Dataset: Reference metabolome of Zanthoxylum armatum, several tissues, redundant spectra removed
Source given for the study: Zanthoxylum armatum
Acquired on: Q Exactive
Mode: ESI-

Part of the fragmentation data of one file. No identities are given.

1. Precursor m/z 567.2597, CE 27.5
m/z          Abund
=========================
59.014       100
151.040      4
219.066      15

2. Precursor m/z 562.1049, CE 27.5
m/z          Abund
=========================
61.988       100
149.061      10
219.030      4
237.040      7
259.025      4
337.056      12
481.098      27
499.110      9

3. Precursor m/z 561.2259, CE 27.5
m/z          Abund
=========================
61.988       40
75.952       29
78.959       31
115.008      34
141.951      35
217.254      38
365.269      100
391.043      30
552.356      29

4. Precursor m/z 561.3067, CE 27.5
m/z          Abund
=========================
124.017      53
139.040      100

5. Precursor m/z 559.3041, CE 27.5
m/z          Abund
=========================
61.988       100
101.061      8

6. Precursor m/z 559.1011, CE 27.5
m/z          Abund
=========================
61.988       12
186.032      5
226.027      5
242.022      13
270.017      55
285.041      12
298.012      5
299.021      9
313.036      100
314.042      20

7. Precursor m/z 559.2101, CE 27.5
m/z          Abund
=========================
59.014       34
61.988       100
72.927       23
126.122      27
144.052      27
277.990      25
283.708      26

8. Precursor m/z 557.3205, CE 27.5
m/z          Abund
=========================
61.988       100

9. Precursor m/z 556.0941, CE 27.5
m/z          Abund
=========================
61.988       10
110.001      5
137.996      5
139.004      8
165.991      18
166.999      5
315.015      9
316.022      61
330.038      8
331.046      100
332.047      4
493.098      69
494.102      5

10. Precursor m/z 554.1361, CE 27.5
m/z          Abund
=========================
61.988       100

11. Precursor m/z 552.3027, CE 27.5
m/z          Abund
=========================
61.988       100

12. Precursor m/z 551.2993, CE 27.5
m/z          Abund
=========================
59.014       100
61.988       95
78.959       96
96.960       90
152.996      76
201.006      51
279.233      83
380.152      50
